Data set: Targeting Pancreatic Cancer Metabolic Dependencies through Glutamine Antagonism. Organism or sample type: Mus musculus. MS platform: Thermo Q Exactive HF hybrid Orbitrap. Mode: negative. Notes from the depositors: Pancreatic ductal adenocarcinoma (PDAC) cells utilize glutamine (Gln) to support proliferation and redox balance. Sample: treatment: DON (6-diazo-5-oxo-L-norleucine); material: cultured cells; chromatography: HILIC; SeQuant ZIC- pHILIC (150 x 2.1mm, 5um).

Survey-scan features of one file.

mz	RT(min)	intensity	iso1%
416.762	26.12	2.8e4	-
374.772	26.14	1.3e5	4
116.982	26.14	7.1e4	-
430.738	26.14	4.4e4	-
96.002	26.14	4.1e4	-
72.980	26.14	3.7e4	-
122.035	26.16	3.0e4	-
414.764	26.23	7.9e4	-
91.037	26.23	7.2e4	-
116.981	26.23	5.8e4	-
96.001	26.23	3.2e4	-
95.967	26.23	3.1e4	-
122.037	26.23	2.9e4	-
72.980	26.23	2.9e4	-
72.957	26.23	2.7e4	-
358.798	26.26	1.5e5	-
93.018	26.26	7.6e4	-
360.796	26.26	3.4e4	-
94.962	26.28	8.7e4	-
278.851	26.35	3.2e4	-
122.035	26.35	3.0e4	-
89.042	26.39	1.4e5	-
342.825	26.39	1.3e5	-
94.997	26.39	9.1e4	-
91.037	26.39	6.5e4	-
167.057	26.39	2.9e4	-
464.762	26.42	3.7e4	-
94.996	26.44	9.0e4	-
382.817	26.46	5.7e4	-
91.005	26.49	7.0e4	-
166.014	26.49	2.9e4	-
168.049	26.49	2.6e4	-
94.963	26.51	1.0e5	-
139.006	26.51	4.6e4	-
326.851	26.53	1.2e5	4
165.019	26.53	3.1e4	-
178.933	26.56	1.8e5	-
91.037	26.56	6.4e4	-
448.788	26.56	3.5e4	-
122.033	26.56	2.9e4	-
157.123	26.56	2.9e4	-
94.996	26.58	9.6e4	-
366.843	26.58	5.9e4	-
139.006	26.58	5.8e4	-
432.815	26.58	4.1e4	-
122.032	26.60	3.0e4	-
310.877	26.63	1.0e5	4
167.057	26.65	2.9e4	-
172.998	26.65	2.6e4	-
94.963	26.67	9.7e4	-
350.869	26.72	7.5e4	-
167.057	26.72	3.2e4	-
122.034	26.72	2.9e4	-
91.037	26.74	6.8e4	-
125.899	26.74	5.4e4	-
416.841	26.74	3.5e4	-
122.034	26.76	3.0e4	-
94.962	26.79	8.6e4	-
165.019	26.81	3.5e4	-
94.963	26.86	8.6e4	-
139.006	26.86	6.7e4	-
122.036	26.88	2.8e4	-
94.996	26.91	1.0e5	-
172.998	26.91	2.9e4	-
166.092	26.91	2.8e4	-
94.962	26.93	5.8e4	-
140.977	26.95	3.4e4	-
91.037	27.00	6.6e4	-
167.057	27.00	2.6e4	-
91.005	27.02	6.7e4	-
172.915	27.02	3.1e4	-
94.963	27.05	9.9e4	-
94.997	27.07	8.8e4	-
93.018	27.11	7.0e4	-
168.049	27.11	2.9e4	-
165.018	27.18	4.1e4	-
134.972	27.25	3.0e4	-
125.899	27.28	3.9e4	-
94.963	27.30	1.0e5	-
157.122	27.32	2.8e4	-
122.034	27.32	2.7e4	-
94.996	27.34	7.4e4	-
122.032	27.37	3.0e4	-
168.049	27.37	2.7e4	-
93.018	27.44	7.6e4	-
157.123	27.44	2.9e4	-
114.935	27.46	1.2e5	-
178.933	27.46	3.9e4	-
139.006	27.48	7.6e4	-
122.033	27.48	2.6e4	-
94.996	27.50	1.0e5	-
91.037	27.50	6.9e4	-
172.998	27.50	3.4e4	-
166.092	27.50	2.9e4	-
91.005	27.55	6.9e4	-
172.915	27.55	3.5e4	-
114.935	27.64	1.1e5	-
94.962	27.64	1.0e5	-
122.029	27.64	3.0e4	-
122.028	27.69	2.8e4	-
